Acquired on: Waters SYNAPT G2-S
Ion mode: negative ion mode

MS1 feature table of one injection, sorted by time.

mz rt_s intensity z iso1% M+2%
714.579 741 5.6e2 - - -
741.600 741 5.4e2 - - -
782.537 741 4.0e2 - - -
493.372 741 3.1e2 - - -
833.425 741 2.6e2 - - -
590.490 742 1.4e3 1 55 -
734.509 742 6.4e2 - - -
682.469 742 3.4e2 - - -
868.517 742 3.4e2 - - -
832.569 742 2.6e2 - - -
554.514 743 1.1e3 1 49 -
704.570 743 4.5e2 - - -
883.521 743 3.9e2 - - -
660.484 743 2.2e2 - - -
654.438 744 1.1e3 1 51 -
618.464 744 4.8e2 - - -
321.209 744 3.2e2 - - -
844.685 744 2.6e2 - - -
821.420 744 2.3e2 - - -
764.468 744 2.1e2 - - -
600.519 745 1.1e3 1 34 -
741.508 745 6.5e2 - - -
796.530 745 5.6e2 - - -
618.521 745 5.3e2 - - -
592.489 745 5.2e2 - - -
809.536 745 3.2e2 - - -
869.525 745 3.2e2 - - -
890.630 745 2.8e2 - - -
801.580 745 2.7e2 - - -
746.533 745 2.6e2 - - -
725.609 745 2.6e2 - - -
752.523 745 2.4e2 - - -
496.352 745 2.4e2 - - -
739.418 746 1.2e3 1 58 -
617.510 746 6.9e2 - - -
678.601 746 6.5e2 1 54 -
691.485 746 6.3e2 - - -
790.514 746 6.0e2 - - -
297.244 746 5.8e2 - - -
667.525 746 4.2e2 - - -
810.563 746 2.9e2 - - -
747.563 746 2.7e2 - - -
531.441 747 1.5e3 1 45 -
519.440 747 3.3e2 - - -
609.484 747 3.1e2 - - -
735.491 747 2.5e2 - - -
916.578 748 1.2e3 - - -
744.619 748 7.9e2 - - -
799.550 748 6.2e2 - - -
808.509 748 3.0e2 - - -
763.532 748 2.9e2 - - -
637.424 748 2.9e2 - - -
143.923 748 2.9e2 - - -
821.541 748 2.9e2 - - -
838.439 748 2.7e2 - - -
701.535 748 2.1e2 - - -
582.509 750 1.1e3 1 56 -
536.503 750 4.9e2 - - -
832.603 750 4.4e2 - - -
768.540 750 3.6e2 - - -
724.608 750 3.5e2 - - -
911.560 750 3.4e2 - - -
742.512 750 3.0e2 - - -
772.572 750 2.3e2 - - -
787.502 750 2.3e2 - - -
709.407 750 2.2e2 - - -
705.504 751 5.2e2 - - -
794.504 751 3.8e2 - - -
918.587 751 3.3e2 - - -
855.488 751 3.2e2 - - -
770.561 751 3.1e2 - - -
934.594 751 3.0e2 - - -
779.548 751 2.6e2 - - -
742.602 751 2.4e2 - - -
664.409 751 2.1e2 - - -
723.494 752 8.9e2 - - -
718.603 752 5.6e2 - - -
798.561 752 5.2e2 - - -
795.564 752 3.8e2 - - -
310.238 752 3.7e2 - - -
572.480 752 3.5e2 - - -
550.528 752 2.9e2 - - -
679.481 752 2.6e2 - - -
732.486 752 2.5e2 - - -
878.501 752 2.3e2 - - -
656.529 752 2.1e2 - - -
649.451 753 6.6e2 - - -
423.420 753 5.7e2 1 39 -
636.429 753 4.9e2 - - -
763.391 753 4.1e2 - - -
341.003 753 3.8e2 - - -
780.586 753 3.6e2 - - -
100.926 753 3.3e2 - - -
781.593 753 3.0e2 - - -
884.529 753 2.1e2 - - -
538.446 754 1.5e3 1 47 -
801.569 754 6.3e2 - - -
717.608 754 5.1e2 - - -
324.254 754 4.7e2 - - -
701.504 754 3.9e2 - - -
